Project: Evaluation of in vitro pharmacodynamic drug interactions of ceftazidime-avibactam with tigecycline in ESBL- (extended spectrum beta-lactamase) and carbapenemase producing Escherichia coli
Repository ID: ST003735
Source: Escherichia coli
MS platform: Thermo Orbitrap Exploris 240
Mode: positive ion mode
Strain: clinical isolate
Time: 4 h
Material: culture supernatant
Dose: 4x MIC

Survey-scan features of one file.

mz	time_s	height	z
272.1603	447	4.0e4	-
116.0539	448	5.0e4	-
168.0766	448	3.3e4	-
263.0825	449	8.8e4	-
473.2506	449	4.2e4	-
575.4901	449	3.4e4	-
186.1235	449	3.7e4	-
90.0548	450	9.1e5	-
470.8113	450	4.2e4	-
581.5719	450	3.4e4	-
494.8109	451	4.0e4	-
182.1174	451	2.9e4	-
132.0653	452	1.0e6	-
257.2334	452	1.1e5	-
255.1531	452	3.2e4	-
317.2261	452	3.0e4	-
253.1180	453	1.5e5	-
570.4567	453	3.0e4	-
207.0874	453	2.9e4	-
182.0810	454	9.7e5	1
258.1562	454	1.7e5	-
136.0755	454	1.4e5	-
106.0497	454	1.4e5	-
173.1283	454	8.3e4	-
147.0439	454	4.5e4	-
221.1031	454	3.9e4	-
96.0443	454	3.1e4	-
165.0544	455	2.2e5	1
98.0599	455	1.5e5	-
331.2198	455	1.2e5	-
226.0449	455	7.0e4	-
188.1011	455	4.0e4	-
123.1028	455	3.9e4	-
225.1596	455	3.9e4	-
159.1207	455	3.6e4	-
313.1633	455	3.3e4	-
684.2016	455	3.1e4	-
259.1110	455	3.0e4	-
106.0683	455	2.9e4	-
104.1069	455	2.8e4	-
270.1560	456	1.1e5	-
273.1267	456	3.7e4	-
132.0653	457	1.0e6	-
90.0548	457	9.7e5	-
74.0599	457	5.7e5	-
190.0507	457	4.9e4	-
122.0992	457	3.9e4	-
370.2698	457	2.9e4	-
282.1446	457	2.9e4	-
189.1232	458	1.2e6	1
297.1893	458	1.0e5	-
319.1713	458	3.4e4	-
162.1123	459	9.1e5	1
457.2767	459	4.6e4	-
217.1044	459	3.0e4	-
241.1178	460	3.0e4	-
214.1184	460	2.9e4	-
120.0654	461	1.4e6	-
130.0497	461	4.2e5	-
116.0722	461	3.2e5	-
345.1442	461	6.6e4	-
225.0981	461	5.4e4	-
435.2710	461	5.1e4	-
132.0984	461	4.6e4	-
75.0632	461	3.1e4	-
230.1508	461	3.0e4	-
242.1498	462	1.7e5	-
164.9203	462	5.8e4	-
446.1952	462	5.6e4	-
160.0966	462	4.8e4	-
180.8942	462	4.0e4	-
377.2585	462	3.6e4	-
143.0813	463	1.7e5	-
274.1759	463	2.9e4	-
212.1061	464	1.6e5	-
214.1265	464	6.5e4	-
287.1540	464	3.1e4	-
109.0759	464	3.0e4	-
168.0687	465	6.7e5	-
166.1134	465	2.2e5	-
98.0963	465	4.1e4	-
132.1050	465	4.0e4	-
125.1071	465	3.1e4	-
360.2126	466	6.4e5	1
221.0952	466	2.1e5	1
382.1967	466	1.5e5	1
106.0497	466	1.4e5	-
582.5921	466	4.3e4	-
266.1051	466	4.1e4	-
74.0963	467	3.6e5	-
116.0679	467	1.3e5	-
283.1319	467	8.8e4	-
237.0901	467	7.5e4	-
116.0539	467	5.1e4	-
116.0888	467	3.9e4	-
153.1384	467	2.9e4	-
222.1235	467	2.8e4	-
148.0774	468	4.8e4	-
148.0425	468	3.7e4	-
184.9854	469	1.5e5	-
186.9808	469	6.1e4	-
512.4150	470	3.8e4	-
227.1752	470	3.0e4	-
214.1296	471	5.5e5	-
414.2342	471	9.4e4	-
134.0710	471	9.3e4	-
166.6152	471	3.6e4	-
139.1228	471	3.5e4	-
103.0582	471	3.1e4	-
222.0759	472	8.4e4	-
566.5688	472	2.9e4	-
116.0741	473	6.5e4	-
273.1384	473	4.0e4	-
278.8614	474	8.3e4	-
382.8368	474	4.5e4	-
388.2537	474	3.3e4	-
86.0947	474	3.3e4	-
132.0653	474	1.0e6	-
224.1279	474	5.7e4	-
538.5382	474	4.1e4	-
266.1575	474	3.7e4	-
424.3629	474	3.3e4	-
294.8352	474	3.2e4	-
238.1548	474	2.9e4	-
90.0548	475	7.8e5	-
258.1560	475	3.1e5	-
194.1174	475	1.9e5	-
256.1402	475	1.0e5	-
181.0970	475	1.0e5	-
195.1227	475	7.4e4	-
259.1111	475	4.0e4	-
283.0955	475	3.8e4	-
138.0912	475	3.6e4	-
122.0993	475	3.5e4	-
170.0645	475	3.4e4	-
221.1031	475	3.2e4	-
305.1491	475	3.0e4	-
116.0691	476	4.1e5	-
251.1058	476	2.1e5	-
267.1006	476	1.1e5	-
179.1177	476	4.5e4	-
132.1049	476	3.5e4	-
209.1031	476	3.4e4	-
358.1969	477	8.2e5	1
116.0739	477	1.1e5	-
158.9123	477	7.7e4	-
244.1734	477	3.6e4	-
405.2126	477	3.1e4	-
188.0704	477	3.0e4	-
174.8862	477	3.0e4	-
74.0599	478	5.3e5	-
134.0710	478	1.5e5	-
401.2869	478	9.7e4	-
483.2917	478	3.4e4	-
429.1871	479	4.8e4	-
271.2014	479	3.8e4	-
270.1559	480	2.2e5	-
148.0868	480	4.8e4	-
275.1060	480	3.2e4	-
134.1060	480	3.0e4	-
290.1708	481	7.6e4	-
402.8029	481	3.0e4	-
381.8737	482	1.6e5	-
106.0497	482	1.3e5	-
386.8290	482	7.6e4	-
283.9064	482	4.4e4	-
186.9809	482	3.8e4	-
397.2549	482	3.2e4	-
219.1338	483	1.2e6	1
132.0653	483	9.3e5	-
202.1072	483	3.9e4	-
151.0864	483	3.8e4	-
684.2018	483	3.6e4	-
299.1597	483	2.9e4	-
277.1180	483	2.9e4	-
240.1422	484	3.9e4	-
285.2169	484	3.7e4	-
74.0963	485	3.4e5	-
373.2807	485	5.7e4	-
403.8555	485	3.9e4	-
113.1072	485	3.1e4	-
160.1079	485	3.0e4	-
494.8114	486	5.2e4	-
268.1653	486	4.8e4	-
622.0201	486	3.5e4	-
220.1333	486	3.4e4	-
570.4568	486	3.2e4	-
470.8112	487	5.2e4	-
89.0418	487	4.9e4	-
154.0973	487	4.8e4	-
282.1446	487	3.7e4	-
535.2507	487	3.5e4	-
114.1276	487	3.2e4	-
300.1914	487	3.1e4	-
134.0711	488	1.5e5	-
271.1287	488	5.5e4	-
283.1750	488	3.3e4	-
120.0654	489	1.3e6	-
106.0497	489	1.4e5	-
183.0762	489	7.3e4	-
210.0953	489	4.6e4	-
275.1060	489	3.2e4	-
109.0759	489	3.2e4	-
152.0704	490	4.1e4	-
137.9830	491	3.2e4	-
226.1800	491	2.9e4	-
116.0678	492	1.5e5	-
279.1374	492	7.3e4	-
178.0609	492	5.0e4	-
711.0398	492	3.3e4	-
357.2130	493	3.4e4	-
424.3629	493	3.0e4	-
373.1749	494	1.9e5	-
629.0469	494	4.6e4	-
104.1069	494	4.3e4	-
141.0657	494	3.6e4	-
182.1174	494	3.1e4	-
194.1286	494	2.9e4	-
115.0865	495	4.2e5	-
146.0810	495	2.9e5	-
356.2540	495	4.9e4	-
285.1442	495	4.9e4	-
371.3153	495	3.0e4	-
243.0973	495	2.8e4	-
306.0816	495	2.8e4	-
132.0654	496	9.8e5	-
591.0912	496	1.1e5	-
122.0786	496	9.3e4	-
484.7795	496	4.0e4	-
194.0922	496	3.6e4	-
493.1240	497	1.7e5	-
180.0766	497	9.8e4	-
471.1422	497	3.8e4	-
184.1331	497	3.3e4	-
162.0759	497	3.3e4	-
664.4564	497	3.1e4	-
644.0023	497	3.0e4	-
120.0654	498	1.3e6	-
130.0497	498	4.6e5	-
509.0979	498	6.9e4	-
259.2014	498	3.8e4	-
312.0711	498	3.3e4	-
179.0925	498	3.3e4	-
305.1489	498	3.0e4	-
168.0687	499	1.0e6	1
240.0501	499	4.2e5	1
291.0973	499	3.2e5	1
192.0865	499	2.7e5	1
186.1236	499	1.4e5	-
245.0918	499	1.4e5	-
138.1074	499	1.2e5	-
196.0603	499	1.1e5	-
344.1813	499	6.4e4	-
166.0531	499	6.1e4	-
190.1072	499	5.7e4	-
527.8489	499	5.6e4	-
242.0657	499	5.1e4	-
145.1698	499	3.9e4	-
501.8229	499	3.3e4	-
259.1072	499	3.0e4	-
117.0738	500	9.9e5	-
132.0653	500	9.5e5	-
441.2339	500	3.6e5	1
358.1970	500	1.1e5	-
198.0759	500	9.8e4	-
245.1131	500	9.0e4	-
613.0729	500	9.0e4	-
129.5941	500	7.9e4	-
174.0871	500	7.3e4	-
222.0760	500	5.6e4	-
102.0912	500	4.4e4	-
228.1956	500	4.4e4	-
253.1543	500	3.4e4	-
283.1649	500	2.9e4	-
104.0705	500	9.8e5	-
74.0963	500	3.9e5	-
98.0599	500	1.3e5	-
212.1062	500	6.8e4	-
708.5103	500	5.1e4	-
398.8109	500	4.5e4	-
276.1186	500	4.5e4	-
307.1649	500	3.9e4	-
167.0815	500	3.6e4	-
275.1058	500	3.1e4	-
74.0599	501	5.5e5	-
208.0602	501	2.5e5	-
264.8834	501	4.5e4	-
515.1057	501	4.1e4	-
106.0497	502	1.5e5	-
417.1386	502	6.9e4	-
284.8695	503	3.4e5	-
276.2046	503	9.9e4	-
80.9477	503	7.4e4	-
250.1775	503	4.1e4	-
247.1650	503	3.6e4	-
180.8943	503	3.5e4	-
581.0514	503	3.2e4	-
203.2228	504	4.0e5	-
331.2197	504	1.6e5	-
174.0135	504	6.3e4	-
216.9226	504	6.2e4	-
401.2867	504	5.4e4	-
173.0782	504	4.7e4	-
227.2229	504	2.9e4	-
164.9203	505	1.3e6	-
297.1893	505	1.1e6	1
226.9513	505	1.0e6	-
142.9384	505	7.4e5	-
90.9765	505	6.5e5	-
319.1713	505	5.6e5	1
300.8950	505	3.9e5	-
158.9639	505	3.9e5	-
232.9077	505	3.6e5	-
387.1587	505	2.5e5	-
436.8698	505	2.2e5	-
430.9135	505	2.1e5	-
504.8569	505	1.7e5	-
362.9260	505	1.7e5	-
572.8442	505	1.5e5	-
455.1459	505	1.4e5	-
510.8133	505	1.3e5	-
578.8006	505	1.2e5	-
461.1025	505	5.6e4	-
353.2018	505	5.5e4	-
439.1204	505	5.2e4	-
166.9161	505	4.2e4	-
64.0156	505	3.7e4	-
261.1306	505	3.4e4	-
286.8651	505	2.9e4	-
303.2136	506	6.3e5	1
306.8514	506	3.0e5	-
368.8824	506	2.7e5	-
374.8389	506	1.9e5	-
442.8262	506	1.6e5	-
457.2766	506	1.3e5	-
315.0958	506	1.3e5	-
448.7825	506	1.1e5	-
516.7693	506	7.9e4	-
217.1044	506	7.5e4	-
584.7568	506	6.5e4	-
166.1135	507	3.5e5	-
225.1266	507	2.2e5	-
230.1496	507	1.8e5	-
426.8007	507	1.3e5	-
242.1496	507	9.0e4	-
568.7317	507	7.9e4	-
590.7130	507	7.4e4	-
435.2707	507	5.1e4	-
357.1221	507	4.5e4	-
144.9342	507	3.9e4	-
269.1606	508	1.2e6	1
404.8188	508	2.3e5	-
524.7677	508	1.1e5	-
257.1970	508	8.4e4	-
644.7167	508	7.3e4	-
262.8877	509	4.7e5	-
382.8369	509	2.8e5	-
106.0497	509	1.4e5	-
502.7859	509	1.2e5	-
245.1130	509	1.1e5	-
267.1085	509	9.9e4	-
253.1181	509	7.7e4	-
260.1603	509	4.9e4	-
139.0500	509	3.6e4	-
515.1057	509	3.6e4	-
635.0545	509	3.3e4	-
122.0851	509	2.9e4	-
120.0653	510	1.3e6	-
168.0687	510	4.9e5	-
174.0871	510	6.5e4	-
228.4182	510	6.2e4	-
194.0922	510	3.9e4	-
123.1029	510	3.8e4	-
133.0988	510	3.1e4	-
342.1479	510	3.0e4	-
452.3943	510	2.8e4	-
134.0710	511	1.2e5	-
398.8106	511	5.3e4	-
494.8110	511	5.1e4	-
76.0941	511	3.0e4	-
220.1332	511	2.9e4	-
277.0850	511	2.8e4	-
196.0603	512	8.9e4	-
711.0400	512	7.3e4	-
116.0875	512	6.1e4	-
127.0500	512	5.7e4	-
733.0219	512	5.1e4	-
116.0760	512	3.7e4	-
261.1442	513	1.9e5	-
357.2129	513	1.7e5	-
395.1568	513	1.2e5	-
184.1079	513	4.9e4	-
501.8227	513	3.3e4	-
162.0759	513	3.1e4	-
283.1651	513	3.0e4	-
397.2546	513	2.8e4	-
371.3153	513	2.8e4	-
120.0653	513	1.4e6	-
194.1021	513	3.4e5	-
613.0729	513	1.2e5	-
